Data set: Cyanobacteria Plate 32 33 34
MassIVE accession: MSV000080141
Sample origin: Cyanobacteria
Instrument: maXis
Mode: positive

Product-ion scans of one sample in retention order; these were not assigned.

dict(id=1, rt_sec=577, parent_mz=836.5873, data=[(836.587,586),(306.214,43),(305.211,228),(277.216,142),(250.153,58),(249.148,249),(233.189,109),(231.137,61),(220.179,127),(219.175,999),(217.146,50),(216.142,262),(175.075,54),(163.111,180)])

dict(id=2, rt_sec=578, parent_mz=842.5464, data=[(842.543,999),(840.526,138),(839.582,64),(839.488,39),(838.595,68),(691.983,28),(625.385,31),(621.407,34),(563.363,28),(250.150,44),(221.182,28),(220.180,69),(219.174,120),(171.116,30)])

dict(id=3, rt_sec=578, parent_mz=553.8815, data=[(553.883,999),(551.397,132),(542.898,73),(538.403,116),(536.458,73),(272.203,76),(244.165,116),(243.179,143),(214.150,222),(200.162,93),(185.128,138),(173.153,172)])

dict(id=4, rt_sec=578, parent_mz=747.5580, data=[(747.557,383),(745.501,21),(745.422,26),(743.610,20),(407.203,21),(249.145,20),(218.138,69),(217.144,127),(216.142,999),(160.079,32)])

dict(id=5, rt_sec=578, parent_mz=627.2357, data=[(627.236,999),(591.470,111),(569.219,67),(568.221,168),(567.214,249),(541.185,63),(539.189,74),(495.189,71),(487.244,105),(460.216,63),(423.358,77),(371.102,110),(191.180,102),(121.099,75)])

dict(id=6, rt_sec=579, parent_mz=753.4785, data=[(753.478,999),(751.594,21),(751.544,29),(750.514,31),(565.361,54),(564.358,174),(563.357,310),(539.347,26),(538.345,157),(537.340,377),(219.142,24),(218.139,126),(217.144,132),(216.140,182)])

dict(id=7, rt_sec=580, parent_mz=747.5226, data=[(747.522,118),(218.139,76),(217.145,245),(216.144,999),(160.079,37)])

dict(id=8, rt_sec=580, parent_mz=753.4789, data=[(753.479,999),(692.470,18),(565.360,35),(564.360,182),(563.357,453),(539.343,32),(538.343,144),(537.341,591),(219.141,37),(218.139,138),(217.145,98),(216.142,173)])

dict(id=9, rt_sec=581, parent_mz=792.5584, data=[(792.561,280),(607.383,22),(305.211,57),(277.215,43),(249.149,102),(233.189,36),(220.179,49),(219.175,334),(218.138,66),(217.144,177),(216.142,999),(193.088,34),(175.097,29),(163.110,98)])

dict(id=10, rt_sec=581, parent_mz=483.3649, data=[(483.367,999),(481.557,61),(480.550,91),(254.102,50),(189.006,54)])

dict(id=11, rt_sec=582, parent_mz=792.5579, data=[(792.557,173),(571.382,25),(305.210,44),(277.214,48),(249.149,92),(233.191,30),(219.174,212),(219.123,24),(218.138,57),(217.145,181),(216.142,999),(172.115,23),(163.111,74),(160.081,23)])

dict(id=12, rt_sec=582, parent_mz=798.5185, data=[(798.512,689),(796.600,67),(796.500,999),(795.546,72),(794.566,66),(794.506,75),(625.330,51),(608.388,51),(607.383,193),(582.366,57),(581.367,132),(461.279,49),(184.073,69),(175.135,69)])

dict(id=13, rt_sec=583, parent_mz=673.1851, data=[(673.184,999),(671.185,511),(670.513,98),(669.480,88),(614.172,185),(613.161,366),(611.163,295),(592.260,142),(583.134,81),(533.255,72),(527.132,69),(459.218,96),(393.269,83),(233.155,84)])

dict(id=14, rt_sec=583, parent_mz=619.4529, data=[(619.454,999),(617.514,67),(617.439,87),(540.004,107),(477.987,79),(475.984,100),(450.313,69),(391.245,75),(191.150,52),(117.089,56)])

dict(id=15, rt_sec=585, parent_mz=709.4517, data=[(709.452,999),(648.440,22),(521.332,24),(520.333,130),(519.416,22),(519.330,371),(495.319,26),(494.316,172),(493.314,605),(492.229,20),(397.292,21),(218.139,59),(217.144,100),(216.142,98)])

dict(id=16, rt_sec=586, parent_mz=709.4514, data=[(709.452,999),(706.490,70),(706.453,78),(521.336,66),(520.335,147),(519.330,465),(495.320,86),(494.316,296),(493.314,660),(445.290,49),(219.140,45),(218.142,125),(217.144,50),(216.143,181)])

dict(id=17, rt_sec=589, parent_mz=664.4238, data=[(664.422,999),(662.449,38),(661.519,59),(661.428,47),(477.310,75),(476.308,57),(475.305,266),(450.290,77),(449.286,346),(397.295,42),(395.280,37),(218.139,97),(217.145,78),(216.142,208)])

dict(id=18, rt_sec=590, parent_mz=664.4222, data=[(664.422,999),(662.469,11),(661.511,11),(477.308,18),(476.308,67),(475.303,300),(451.293,25),(450.290,127),(449.288,483),(219.142,21),(218.139,81),(217.145,77),(216.142,126)])

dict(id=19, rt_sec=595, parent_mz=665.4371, data=[(665.439,999),(663.448,61),(662.510,44),(650.495,77),(553.304,46),(494.261,46),(493.258,120),(475.304,172),(450.296,83),(449.288,327),(249.151,63),(218.140,47),(172.118,52),(135.078,58)])

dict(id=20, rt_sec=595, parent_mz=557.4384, data=[(557.439,999),(173.131,36),(115.106,42)])

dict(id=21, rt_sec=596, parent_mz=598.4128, data=[(598.406,76),(596.513,88),(595.515,56),(580.474,76),(579.480,56),(405.355,94),(247.128,63),(217.145,209),(216.141,999),(192.181,63),(160.080,86),(147.083,40),(136.081,44),(135.115,38)])

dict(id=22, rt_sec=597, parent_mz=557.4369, data=[(557.439,999),(555.422,51),(269.213,51),(175.132,81),(165.111,82)])

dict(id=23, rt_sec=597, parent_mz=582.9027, data=[(582.903,999),(580.918,127),(580.422,145),(579.928,178),(487.327,112),(301.216,167),(296.273,103),(272.695,125),(272.196,118),(214.155,116),(185.131,183),(173.157,188),(117.088,135),(115.110,108)])

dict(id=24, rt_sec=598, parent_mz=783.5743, data=[(415.273,25),(414.270,143),(413.266,517),(395.304,69),(394.301,261),(393.298,999),(307.228,42),(301.142,34),(201.160,22)])

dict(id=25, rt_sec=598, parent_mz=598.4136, data=[(596.510,537),(580.476,259),(579.490,696),(299.297,344),(217.145,574),(216.141,999),(211.244,426),(177.112,255),(133.085,466),(121.101,248),(119.085,259)])

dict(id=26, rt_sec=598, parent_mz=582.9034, data=[(582.903,999),(580.422,254),(579.922,153),(427.306,85),(397.297,97),(329.230,79),(311.762,87),(301.214,106),(233.170,81),(231.196,113),(214.152,85),(185.132,109),(173.154,82),(115.113,107)])

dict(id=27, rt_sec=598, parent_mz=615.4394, data=[(613.423,29),(613.373,38),(598.422,55),(414.260,36),(413.274,33),(405.265,29),(369.266,91),(329.246,28),(295.231,40),(233.189,34),(218.140,76),(217.143,119),(216.142,999),(160.080,39)])

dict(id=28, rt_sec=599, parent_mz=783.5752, data=[(781.501,49),(651.416,38),(495.299,38),(415.278,46),(414.273,118),(413.267,586),(394.301,287),(393.298,999),(359.258,45),(301.145,38),(281.171,33),(219.157,34),(189.014,34),(184.072,52)])

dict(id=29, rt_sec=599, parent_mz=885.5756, data=[(885.566,70),(882.604,66),(496.570,96),(496.302,461),(495.569,184),(495.301,999),(494.564,397),(489.318,78),(414.274,80),(413.268,315),(301.140,61),(271.180,94),(188.140,77),(175.131,87)])

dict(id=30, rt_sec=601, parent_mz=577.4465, data=[(577.440,399),(571.404,335),(413.265,259),(388.249,298),(387.250,763),(362.238,465),(361.234,999),(301.222,431),(291.221,259),(216.143,266),(214.155,488),(185.132,412),(173.154,348),(115.113,238)])
